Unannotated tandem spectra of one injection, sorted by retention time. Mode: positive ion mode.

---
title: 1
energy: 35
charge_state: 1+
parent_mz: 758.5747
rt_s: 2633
ms2:
  313.283: 5
  317.125: 5
  325.260: 3
  345.353: 3
  431.475: 16
  476.460: 4
  478.514: 55
  479.422: 9
  496.488: 77
  502.373: 100
  504.346: 7
  520.660: 3
  531.355: 5
  533.411: 19
  575.736: 8
  617.299: 16
  650.729: 9
  715.647: 15
  722.949: 9
  740.623: 26

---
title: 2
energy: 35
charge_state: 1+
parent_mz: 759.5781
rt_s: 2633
ms2:
  419.224: 8
  422.243: 17
  429.125: 4
  479.490: 22
  496.368: 100
  502.390: 89
  503.460: 16
  507.320: 3
  520.152: 6
  525.174: 11
  573.603: 5
  576.278: 11
  714.470: 7
  741.349: 6

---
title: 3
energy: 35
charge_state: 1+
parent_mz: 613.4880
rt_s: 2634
ms2:
  241.272: 7
  315.317: 5
  335.335: 14
  337.396: 11
  369.397: 6
  401.402: 6
  448.227: 24
  451.273: 8
  461.438: 6
  475.441: 6
  489.358: 13
  503.417: 24
  515.382: 6
  517.478: 7
  521.449: 50
  529.482: 10
  539.415: 27
  543.396: 11
  557.400: 10
  559.564: 6
  577.420: 11
  595.482: 100

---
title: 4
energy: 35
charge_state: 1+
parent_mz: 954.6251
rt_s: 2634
ms2:
  333.277: 5
  337.330: 6
  357.781: 11
  420.246: 12
  485.724: 6
  505.274: 6
  521.479: 7
  595.332: 13
  596.009: 9
  613.537: 100
  624.970: 9
  659.443: 15
  674.704: 7
  675.315: 11
  697.727: 6
  710.513: 8
  757.413: 11
  856.397: 5
  923.193: 11
  936.287: 12
  937.528: 6
  938.295: 8

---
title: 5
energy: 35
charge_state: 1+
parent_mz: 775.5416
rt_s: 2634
ms2:
  420.986: 8
  427.186: 7
  465.317: 10
  491.653: 9
  497.180: 12
  502.474: 13
  536.169: 12
  542.115: 8
  549.516: 13
  599.713: 11
  609.260: 6
  613.483: 100
  634.567: 10
  645.195: 15
  654.116: 9
  661.460: 8
  663.500: 7
  691.298: 6
  693.621: 10
  701.828: 36
  739.692: 17
  757.435: 60

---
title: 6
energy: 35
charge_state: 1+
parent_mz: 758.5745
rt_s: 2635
ms2:
  340.321: 22
  369.373: 23
  437.157: 19
  444.397: 20
  478.430: 28
  496.291: 100
  520.585: 21
  535.375: 8
  575.547: 24
  584.463: 14
  616.978: 18
  722.681: 21

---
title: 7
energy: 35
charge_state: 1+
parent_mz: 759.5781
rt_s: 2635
ms2:
  236.269: 31
  428.932: 15
  478.278: 94
  479.463: 22
  496.201: 63
  497.203: 89
  502.461: 50
  503.401: 100
  520.317: 10
  549.529: 25
  574.664: 21
  618.127: 42
  716.113: 39
  740.451: 17

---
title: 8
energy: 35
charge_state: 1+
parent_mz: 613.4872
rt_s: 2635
ms2:
  259.283: 5
  299.289: 5
  323.196: 6
  333.385: 5
  335.288: 11
  337.183: 8
  397.281: 5
  421.401: 5
  447.516: 7
  448.334: 20
  451.447: 6
  475.442: 8
  489.331: 12
  503.470: 25
  517.438: 10
  521.500: 42
  529.308: 6
  539.442: 23
  555.348: 5
  557.488: 13
  577.540: 7
  595.377: 100

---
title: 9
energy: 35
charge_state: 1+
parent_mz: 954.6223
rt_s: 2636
ms2:
  335.283: 21
  449.432: 5
  471.714: 10
  503.347: 5
  595.804: 11
  613.485: 100
  631.240: 5
  651.628: 9
  658.942: 7
  659.700: 5
  685.597: 7
  697.067: 10
  698.423: 7
  703.389: 5
  727.068: 5
  757.111: 6
  762.353: 5
  813.769: 7
  838.961: 9
  898.600: 7
  936.598: 11
  937.585: 10

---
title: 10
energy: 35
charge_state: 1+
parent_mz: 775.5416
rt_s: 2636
ms2:
  317.253: 8
  481.026: 11
  482.020: 5
  491.520: 7
  502.263: 11
  535.098: 7
  547.283: 6
  551.406: 7
  611.673: 8
  612.371: 9
  613.440: 100
  622.177: 9
  634.492: 7
  676.496: 9
  679.285: 8
  693.312: 9
  701.711: 21
  707.394: 11
  729.386: 15
  730.198: 13
  744.115: 7
  757.323: 34

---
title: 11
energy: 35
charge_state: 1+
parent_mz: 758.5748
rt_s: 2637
ms2:
  478.300: 46
  496.503: 100
  502.304: 50
  547.533: 14
  573.096: 61
  573.735: 18
  575.533: 38
  614.673: 26
  700.526: 24
  724.588: 30

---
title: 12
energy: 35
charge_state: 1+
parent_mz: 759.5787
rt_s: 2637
ms2:
  380.439: 6
  444.380: 3
  468.254: 8
  479.105: 14
  479.800: 15
  480.461: 12
  492.210: 15
  496.363: 100
  497.460: 23
  502.222: 84
  503.266: 72
  520.510: 6
  533.662: 12
  544.062: 14
  576.529: 30
  618.909: 9
  715.576: 7

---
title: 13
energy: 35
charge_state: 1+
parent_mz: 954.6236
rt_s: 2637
ms2:
  323.657: 5
  357.183: 10
  503.469: 6
  506.324: 6
  521.552: 5
  539.284: 16
  557.653: 8
  558.520: 5
  595.638: 23
  613.548: 100
  659.436: 8
  676.001: 8
  697.797: 7
  698.530: 26
  700.567: 6
  703.323: 6
  757.451: 5
  828.385: 5
  886.803: 8
  937.129: 21
  938.230: 12
  940.103: 5

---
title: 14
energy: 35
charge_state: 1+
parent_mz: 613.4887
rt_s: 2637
ms2:
  333.315: 7
  335.287: 12
  337.367: 18
  355.296: 5
  448.248: 28
  449.296: 5
  451.466: 5
  475.466: 6
  489.439: 14
  503.371: 23
  511.458: 5
  515.365: 7
  517.426: 8
  521.421: 56
  529.488: 7
  539.478: 30
  543.405: 7
  557.417: 9
  559.455: 6
  571.358: 7
  577.462: 9
  595.484: 100

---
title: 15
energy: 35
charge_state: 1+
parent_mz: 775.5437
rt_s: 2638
ms2:
  289.279: 17
  317.386: 29
  369.283: 15
  439.180: 13
  465.242: 23
  488.302: 22
  551.408: 13
  560.424: 17
  564.333: 13
  611.431: 23
  613.515: 100
  647.849: 15
  669.542: 23
  689.288: 19
  701.790: 69
  703.549: 26
  707.632: 15
  715.978: 18
  717.360: 16
  753.406: 20
  757.531: 22
  758.357: 37

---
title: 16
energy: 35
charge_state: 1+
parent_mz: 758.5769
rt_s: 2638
ms2:
  385.285: 6
  450.268: 16
  478.461: 94
  496.431: 80
  502.393: 100
  514.268: 9
  519.891: 20
  520.573: 24
  575.564: 33
  617.289: 8

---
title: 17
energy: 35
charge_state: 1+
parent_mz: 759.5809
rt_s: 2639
ms2:
  425.300: 22
  429.386: 19
  444.231: 18
  451.131: 30
  457.372: 17
  478.256: 92
  479.289: 14
  496.545: 100
  497.391: 60
  502.369: 53
  503.254: 64
  507.449: 7
  520.640: 50
  521.574: 10
  525.228: 27
  576.542: 13
  590.053: 9
  593.101: 12
  597.554: 8
  705.848: 9
  713.858: 17
  741.293: 15

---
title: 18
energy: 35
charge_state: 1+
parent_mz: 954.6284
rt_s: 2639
ms2:
  486.043: 8
  498.583: 8
  521.716: 11
  536.434: 10
  553.442: 17
  577.535: 7
  595.489: 18
  613.339: 100
  641.347: 6
  655.148: 6
  660.203: 21
  697.172: 28
  698.490: 16
  719.966: 8
  731.394: 9
  791.380: 11
  792.711: 12
  836.587: 7
  860.860: 11
  894.197: 6
  935.358: 10
  937.639: 32

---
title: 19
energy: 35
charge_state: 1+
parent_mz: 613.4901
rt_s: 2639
ms2:
  333.303: 7
  335.308: 6
  337.381: 10
  355.373: 5
  448.319: 30
  449.142: 5
  451.358: 5
  475.195: 6
  487.445: 5
  489.415: 13
  491.376: 5
  503.416: 21
  515.452: 7
  517.453: 9
  521.350: 41
  529.505: 5
  539.515: 21
  543.405: 7
  557.570: 10
  559.557: 5
  577.374: 10
  595.442: 100

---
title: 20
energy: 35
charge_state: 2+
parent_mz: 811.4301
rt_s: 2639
ms2:
  308.233: 2
  665.929: 5
  666.532: 11
  680.357: 63
  681.513: 3
  722.501: 5
  723.108: 14
  728.147: 4
  728.801: 2
  736.741: 100
  737.464: 32
  788.452: 23
  793.690: 9
  802.072: 4
  995.437: 4
  1065.481: 4
  1066.446: 6
  1164.501: 9
  1165.528: 18
  1166.493: 5
  1221.533: 3
  1222.526: 7

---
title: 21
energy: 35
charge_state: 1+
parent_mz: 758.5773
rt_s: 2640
ms2:
  443.147: 6
  478.542: 100
  496.550: 85
  502.331: 61
  503.049: 4
  520.385: 22
  561.540: 11
  573.253: 18
  575.743: 17
  617.343: 24
  634.883: 15
  715.066: 17

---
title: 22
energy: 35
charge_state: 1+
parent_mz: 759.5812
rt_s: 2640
ms2:
  329.094: 7
  351.341: 16
  365.149: 20
  439.061: 7
  443.196: 10
  451.094: 19
  457.045: 14
  478.341: 16
  479.281: 63
  491.342: 19
  496.415: 100
  497.411: 90
  502.402: 34
  503.475: 42
  520.279: 19
  535.267: 10
  651.036: 24
  661.574: 31
  736.898: 8
  741.815: 8
  751.218: 23

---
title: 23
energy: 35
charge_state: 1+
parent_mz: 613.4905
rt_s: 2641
ms2:
  259.191: 7
  333.321: 6
  335.279: 11
  337.376: 10
  369.343: 6
  401.286: 7
  447.484: 6
  448.296: 24
  449.301: 5
  451.341: 5
  475.349: 7
  489.342: 9
  503.516: 21
  517.396: 10
  521.482: 42
  529.467: 6
  531.451: 6
  539.490: 23
  543.352: 5
  557.398: 8
  577.446: 9
  595.436: 100

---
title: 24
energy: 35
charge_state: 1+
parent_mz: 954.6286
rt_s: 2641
ms2:
  333.281: 7
  347.325: 10
  433.030: 8
  485.273: 14
  503.344: 15
  550.424: 7
  613.495: 100
  659.500: 23
  660.460: 22
  697.479: 24
  698.344: 29
  699.383: 10
  720.501: 13
  757.486: 10
  774.710: 8
  809.249: 11
  838.216: 12
  870.744: 8
  893.517: 8
  921.849: 9
  936.167: 42
  937.415: 35

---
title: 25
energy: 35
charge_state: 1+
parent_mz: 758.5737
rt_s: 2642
ms2:
  306.334: 9
  478.376: 39
  496.331: 57
  502.313: 100
  573.372: 4
  575.716: 17
  595.246: 6
  668.740: 8
  740.952: 34

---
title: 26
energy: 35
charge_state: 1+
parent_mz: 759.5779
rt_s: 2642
ms2:
  444.363: 5
  455.396: 16
  478.390: 100
  479.450: 47
  496.312: 86
  497.568: 40
  502.443: 46
  503.350: 56
  520.165: 6
  531.281: 5
  574.684: 17
  576.481: 6
  605.642: 8
  716.443: 5

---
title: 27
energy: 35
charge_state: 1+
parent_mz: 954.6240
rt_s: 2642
ms2:
  377.326: 6
  389.395: 5
  404.116: 6
  415.421: 5
  503.659: 11
  536.279: 5
  537.168: 9
  595.408: 13
  613.575: 100
  619.351: 8
  659.437: 37
  660.262: 18
  697.447: 22
  698.528: 22
  699.472: 11
  791.751: 10
  792.442: 24
  864.941: 8
  898.695: 7
  903.461: 9
  935.986: 6
  938.284: 9

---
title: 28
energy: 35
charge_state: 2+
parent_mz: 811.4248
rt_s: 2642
ms2:
  456.254: 3
  666.247: 12
  680.180: 42
  680.858: 21
  722.969: 14
  728.105: 10
  736.293: 12
  737.001: 100
  737.821: 10
  788.490: 21
  793.680: 7
  794.434: 4
  801.946: 3
  995.418: 3
  1065.482: 3
  1066.531: 6
  1164.576: 8
  1165.502: 19
  1166.508: 6
  1221.526: 4
  1222.537: 9
  1223.555: 3

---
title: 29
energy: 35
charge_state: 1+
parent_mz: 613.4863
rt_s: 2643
ms2:
  241.173: 8
  261.299: 6
  335.303: 10
  337.211: 8
  397.341: 6
  437.339: 5
  447.437: 7
  448.217: 45
  475.422: 6
  489.461: 13
  503.439: 22
  515.506: 7
  517.362: 9
  521.446: 47
  529.422: 9
  531.402: 6
  539.496: 26
  543.433: 5
  557.296: 8
  577.466: 9
  585.459: 6
  595.533: 100

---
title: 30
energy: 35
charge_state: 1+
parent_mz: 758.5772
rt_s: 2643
ms2:
  304.948: 14
  384.175: 7
  406.029: 13
  478.420: 94
  496.317: 60
  502.321: 100
  520.119: 12
  575.612: 11
  595.311: 5
  617.517: 5
  715.407: 11
  740.514: 19

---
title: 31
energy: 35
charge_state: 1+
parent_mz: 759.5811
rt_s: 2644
ms2:
  478.467: 23
  479.281: 7
  496.364: 60
  497.260: 19
  502.346: 100
  503.536: 63
  525.320: 12
  576.137: 58
  576.803: 18
  587.853: 8
  615.298: 7
  626.356: 7
  669.513: 5
  699.891: 5
  716.447: 5

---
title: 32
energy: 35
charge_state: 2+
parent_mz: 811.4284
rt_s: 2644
ms2:
  666.282: 15
  667.019: 3
  680.253: 46
  681.013: 15
  722.861: 12
  723.629: 6
  728.099: 5
  736.774: 100
  737.455: 30
  788.288: 15
  789.124: 8
  793.720: 14
  794.596: 4
  802.192: 5
  995.500: 4
  1066.430: 8
  1067.575: 3
  1164.534: 9
  1165.527: 17
  1166.481: 7
  1221.538: 4
  1222.516: 6

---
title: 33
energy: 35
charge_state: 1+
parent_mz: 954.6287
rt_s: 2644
ms2:
  447.484: 10
  471.048: 12
  517.608: 12
  535.372: 10
  539.213: 16
  590.487: 14
  595.485: 32
  613.513: 100
  624.459: 16
  637.524: 15
  656.284: 12
  659.675: 16
  660.469: 39
  697.630: 38
  698.416: 14
  701.337: 17
  775.654: 20
  807.764: 12
  822.971: 13
  908.181: 11
  936.615: 26
  937.772: 19

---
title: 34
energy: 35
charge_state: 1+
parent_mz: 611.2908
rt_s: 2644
ms2:
  195.053: 14
  196.079: 13
  197.154: 5
  236.248: 7
  237.182: 6
  366.356: 11
  367.216: 10
  368.164: 5
  369.224: 7
  370.192: 7
  397.172: 27
  398.241: 55
  399.229: 83
  436.150: 7
  437.230: 7
  438.192: 11
  448.266: 17
  449.341: 64
  450.267: 100
  579.289: 50
  593.261: 4
  594.208: 7

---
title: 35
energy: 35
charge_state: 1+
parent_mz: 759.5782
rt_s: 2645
ms2:
  236.211: 10
  419.065: 6
  478.654: 7
  479.279: 6
  484.344: 7
  488.462: 5
  497.237: 64
  502.383: 100
  503.225: 63
  506.096: 4
  520.634: 16
  521.259: 21
  525.050: 27
  535.224: 3
  547.249: 4
  553.323: 34
  575.876: 4
  576.710: 62

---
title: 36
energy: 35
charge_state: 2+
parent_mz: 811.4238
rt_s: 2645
ms2:
  666.313: 17
  680.240: 47
  681.005: 15
  722.774: 14
  723.528: 4
  728.085: 5
  736.760: 100
  737.450: 28
  788.376: 17
  789.052: 6
  793.688: 10
  802.089: 3
  994.404: 3
  995.434: 4
  1065.512: 5
  1066.482: 7
  1067.389: 3
  1164.457: 8
  1165.523: 21
  1166.535: 7
  1221.561: 3
  1222.557: 7

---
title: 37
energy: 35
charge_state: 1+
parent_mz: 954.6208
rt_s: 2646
ms2:
  302.090: 18
  357.685: 49
  429.665: 21
  432.295: 13
  503.752: 28
  613.311: 100
  624.221: 12
  657.805: 35
  660.615: 30
  672.297: 14
  676.606: 13
  697.555: 26
  698.272: 61
  702.707: 20
  757.320: 16
  763.376: 16
  779.275: 20
  791.866: 18
  817.076: 46
  859.524: 12
  873.637: 20
  880.530: 16

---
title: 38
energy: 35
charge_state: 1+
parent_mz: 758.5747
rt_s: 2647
ms2:
  311.312: 5
  315.236: 3
  422.228: 9
  478.383: 67
  479.451: 3
  496.244: 100
  502.476: 16
  573.401: 17
  575.295: 18
  617.795: 11
  655.539: 8
  703.862: 4
  740.770: 21

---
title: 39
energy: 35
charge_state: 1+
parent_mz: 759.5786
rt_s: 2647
ms2:
  341.000: 10
  437.393: 7
  448.982: 9
  465.390: 20
  478.549: 70
  479.389: 22
  496.250: 100
  497.309: 31
  502.760: 86
  503.453: 39
  520.329: 25
  521.360: 37
  531.168: 10
  547.510: 8
  560.276: 28
  575.821: 8
  576.626: 28
  597.375: 14
  618.472: 8
  735.174: 14

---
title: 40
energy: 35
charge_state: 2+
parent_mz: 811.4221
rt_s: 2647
ms2:
  666.212: 11
  667.085: 4
  671.552: 3
  680.260: 46
  681.004: 13
  723.003: 20
  727.878: 3
  728.650: 3
  736.815: 100
  737.546: 25
  788.335: 16
  789.066: 9
  793.327: 4
  793.989: 5
  802.123: 5
  995.460: 4
  1065.431: 4
  1066.457: 8
  1164.471: 7
  1165.532: 18
  1166.505: 6
  1222.508: 7

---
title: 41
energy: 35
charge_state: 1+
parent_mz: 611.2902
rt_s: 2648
ms2:
  195.088: 15
  196.161: 8
  197.097: 5
  236.261: 6
  237.296: 7
  365.196: 4
  366.204: 8
  367.314: 10
  368.336: 8
  369.277: 6
  370.345: 8
  397.221: 37
  398.261: 59
  399.224: 80
  436.165: 6
  437.231: 10
  438.273: 11
  448.188: 16
  449.204: 61
  450.222: 100
  579.264: 41
  594.342: 5

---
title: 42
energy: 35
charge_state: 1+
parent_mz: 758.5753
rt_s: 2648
ms2:
  421.652: 7
  441.457: 5
  443.148: 6
  478.240: 44
  488.454: 5
  496.358: 100
  502.364: 27
  503.713: 11
  520.417: 7
  527.446: 24
  535.352: 18
  573.581: 10
  575.633: 10
  586.302: 12
  596.207: 4
  617.420: 6

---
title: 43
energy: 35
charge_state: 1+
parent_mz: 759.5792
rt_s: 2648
ms2:
  307.256: 19
  422.395: 12
  457.391: 88
  465.490: 38
  478.414: 67
  479.274: 40
  481.349: 19
  496.294: 100
  497.362: 54
  502.283: 81
  503.321: 26
  520.520: 16
  536.537: 15
  574.581: 15
  575.267: 14
  587.312: 44
  618.567: 17

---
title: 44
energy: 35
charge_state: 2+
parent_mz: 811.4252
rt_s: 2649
ms2:
  666.145: 12
  666.942: 3
  680.195: 52
  680.990: 18
  722.806: 12
  723.427: 6
  728.356: 8
  736.802: 100
  737.550: 34
  788.515: 20
  789.440: 3
  793.796: 12
  801.902: 4
  995.407: 5
  1065.492: 5
  1066.496: 10
  1164.582: 10
  1165.493: 21
  1166.446: 6
  1221.437: 3
  1222.530: 10
  1223.537: 4

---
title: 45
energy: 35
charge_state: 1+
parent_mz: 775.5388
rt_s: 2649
ms2:
  301.374: 10
  435.351: 8
  446.304: 10
  473.577: 11
  497.513: 22
  500.039: 9
  507.460: 10
  519.347: 19
  551.512: 11
  594.298: 10
  613.425: 100
  634.322: 16
  635.213: 14
  683.568: 11
  690.760: 10
  702.134: 25
  703.558: 11
  711.146: 16
  732.335: 20
  736.317: 18
  757.264: 32
  758.673: 21

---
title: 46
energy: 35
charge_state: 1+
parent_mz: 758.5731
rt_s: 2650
ms2:
  426.943: 4
  464.297: 4
  478.255: 21
  496.344: 92
  502.237: 100
  520.302: 22
  538.585: 3
  559.569: 7
  573.182: 7
  575.317: 19
  595.558: 19
  617.632: 4
  669.502: 3

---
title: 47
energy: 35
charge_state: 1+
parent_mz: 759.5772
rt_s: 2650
ms2:
  265.841: 11
  332.273: 5
  355.046: 12
  422.281: 9
  465.914: 22
  476.014: 6
  478.469: 40
  481.382: 3
  496.434: 100
  497.249: 17
  502.570: 75
  503.527: 37
  520.552: 7
  525.165: 21
  535.641: 42
  536.423: 3
  573.259: 6
  575.467: 38
  576.691: 12
  587.478: 14
  597.629: 19
  607.330: 9

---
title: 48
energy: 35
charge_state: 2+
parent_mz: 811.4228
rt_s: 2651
ms2:
  308.157: 2
  456.255: 2
  665.736: 2
  666.531: 10
  680.238: 39
  680.964: 13
  722.971: 14
  728.082: 6
  736.928: 100
  737.999: 5
  788.486: 24
  793.669: 8
  801.793: 2
  995.428: 3
  1065.417: 4
  1066.440: 6
  1164.470: 6
  1165.483: 16
  1166.578: 5
  1221.428: 3
  1222.491: 6
  1223.529: 3

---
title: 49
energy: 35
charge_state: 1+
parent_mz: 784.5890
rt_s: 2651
ms2:
  432.167: 9
  461.806: 7
  478.110: 7
  502.342: 89
  503.547: 10
  504.416: 12
  506.408: 12
  507.352: 10
  524.347: 10
  529.951: 16
  545.339: 7
  553.798: 100
  558.392: 7
  601.464: 15
  603.559: 10
  613.414: 15
  627.553: 7
  645.607: 27
  650.348: 7
  658.199: 13
  668.414: 74
  768.348: 30

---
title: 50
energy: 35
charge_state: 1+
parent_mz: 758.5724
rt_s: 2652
ms2:
  353.197: 18
  427.002: 18
  477.280: 15
  478.454: 71
  479.330: 6
  480.176: 52
  496.497: 66
  502.412: 100
  507.370: 17
  520.252: 12
  530.293: 20
  535.426: 8
  561.824: 32
  575.469: 45
  596.112: 11
  608.989: 34
  617.076: 10
  617.734: 69
  702.456: 8

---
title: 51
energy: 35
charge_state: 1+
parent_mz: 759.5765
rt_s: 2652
ms2:
  214.946: 18
  307.209: 8
  333.153: 12
  337.311: 20
  354.325: 25
  405.170: 22
  423.456: 22
  465.218: 28
  478.263: 69
  479.456: 8
  496.540: 73
  497.433: 68
  502.483: 100
  503.565: 80
  516.529: 17
  520.237: 19
  521.401: 20
  535.035: 8
  576.384: 8
  598.630: 8
  618.613: 48
  741.301: 24

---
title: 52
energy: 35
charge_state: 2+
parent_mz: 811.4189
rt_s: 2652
ms2:
  666.167: 10
  680.238: 48
  680.976: 15
  722.787: 11
  723.606: 4
  727.802: 3
  728.570: 4
  736.320: 9
  736.997: 100
  737.896: 4
  788.487: 22
  793.610: 10
  802.186: 5
  994.527: 3
  995.430: 3
  1065.416: 5
  1066.464: 7
  1164.770: 9
  1165.575: 14
  1166.533: 7
  1221.671: 3
  1222.579: 7

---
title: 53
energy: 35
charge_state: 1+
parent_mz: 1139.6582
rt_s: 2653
ms2:
  879.436: 1
  914.483: 1
  1010.487: 4
  1053.540: 3
  1081.562: 100
  1082.584: 4
  1111.697: 3
  1121.556: 38
  1122.665: 2

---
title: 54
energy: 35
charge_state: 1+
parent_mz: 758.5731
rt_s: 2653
ms2:
  313.250: 9
  428.055: 10
  459.994: 15
  478.532: 25
  487.658: 28
  496.384: 15
  502.143: 100
  520.660: 9
  535.655: 16
  573.529: 20
  596.377: 13
  617.776: 8
  658.298: 9
  664.736: 8
  686.444: 17
  715.065: 6
  740.689: 37

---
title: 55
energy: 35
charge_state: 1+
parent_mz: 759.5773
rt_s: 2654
ms2:
  354.170: 4
  384.976: 9
  428.221: 8
  464.989: 30
  478.133: 30
  479.405: 27
  496.502: 56
  497.539: 31
  502.264: 81
  503.235: 100
  519.848: 14
  521.440: 7
  535.227: 6
  536.142: 5
  573.526: 11
  575.505: 13
  576.515: 24
  587.550: 16
  608.578: 19
  618.191: 4
  723.177: 4

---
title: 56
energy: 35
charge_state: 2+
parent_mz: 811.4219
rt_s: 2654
ms2:
  665.875: 4
  666.564: 11
  680.393: 53
  681.357: 3
  722.978: 12
  728.245: 5
  736.911: 100
  737.838: 7
  788.331: 14
  789.029: 7
  793.632: 7
  794.429: 2
  802.233: 4
  995.490: 2
  1065.521: 5
  1066.468: 5
  1067.581: 3
  1164.472: 7
  1165.510: 17
  1166.444: 5
  1221.402: 3
  1222.535: 7

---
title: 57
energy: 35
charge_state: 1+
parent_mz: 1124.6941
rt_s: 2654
ms2:
  864.600: 2
  899.625: 1
  949.736: 1
  994.679: 3
  995.620: 8
  1038.635: 3
  1062.567: 1
  1065.720: 25
  1066.565: 100
  1067.637: 3
  1096.530: 5
  1106.095: 11
  1106.696: 20
  1107.700: 1

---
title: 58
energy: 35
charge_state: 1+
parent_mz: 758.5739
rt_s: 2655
ms2:
  300.174: 10
  301.148: 6
  354.097: 15
  421.278: 12
  422.240: 27
  478.260: 11
  496.145: 6
  502.442: 100
  503.062: 4
  535.404: 13
  553.127: 3
  560.921: 11
  573.297: 33
  577.479: 7
  617.669: 9
  721.101: 19
  729.447: 23
  740.147: 15

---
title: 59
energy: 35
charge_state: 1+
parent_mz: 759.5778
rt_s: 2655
ms2:
  268.200: 17
  317.359: 5
  353.278: 12
  428.699: 3
  465.137: 45
  478.294: 76
  479.485: 5
  481.399: 6
  496.321: 100
  497.271: 16
  502.371: 75
  503.164: 13
  521.357: 7
  535.432: 38
  575.687: 8
  576.544: 1
  587.101: 8
  601.371: 7
  647.520: 6
  699.876: 8

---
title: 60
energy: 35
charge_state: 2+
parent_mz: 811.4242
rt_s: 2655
ms2:
  308.307: 2
  439.126: 2
  666.245: 11
  667.051: 3
  680.196: 37
  680.983: 11
  722.761: 12
  723.537: 5
  728.095: 6
  736.919: 100
  737.926: 5
  788.298: 17
  788.940: 7
  793.930: 12
  995.403: 3
  1065.408: 3
  1066.474: 6
  1164.477: 7
  1165.545: 15
  1166.499: 5
  1221.492: 3
  1222.617: 6

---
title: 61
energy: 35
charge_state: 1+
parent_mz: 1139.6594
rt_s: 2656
ms2:
  914.591: 1
  1010.515: 3
  1053.585: 3
  1081.512: 100
  1082.588: 3
  1111.603: 3
  1121.560: 38
  1122.624: 1

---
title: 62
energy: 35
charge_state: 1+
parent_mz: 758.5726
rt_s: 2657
ms2:
  325.358: 7
  359.889: 13
  465.196: 18
  478.457: 60
  480.730: 9
  496.143: 100
  496.745: 20
  502.475: 68
  573.299: 11
  575.571: 6
  596.666: 20
  617.005: 27
  617.683: 7
  690.727: 39
  716.467: 5

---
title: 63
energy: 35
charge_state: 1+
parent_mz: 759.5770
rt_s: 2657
ms2:
  338.411: 16
  353.429: 7
  354.945: 12
  429.029: 5
  436.984: 10
  444.475: 17
  465.339: 12
  478.342: 34
  479.655: 4
  495.668: 4
  496.352: 100
  497.520: 44
  502.061: 40
  502.985: 85
  520.532: 40
  535.248: 6
  539.564: 12
  574.772: 11
  576.899: 8
  596.659: 6
  597.475: 11
  716.348: 13

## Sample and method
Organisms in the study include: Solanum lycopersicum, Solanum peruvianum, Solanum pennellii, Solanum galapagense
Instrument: LTQ-FT (Thermo Fisher Scientific)
This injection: cultivar: LA1777; organism: Solanum habrochaites; tissue: fruit
Title: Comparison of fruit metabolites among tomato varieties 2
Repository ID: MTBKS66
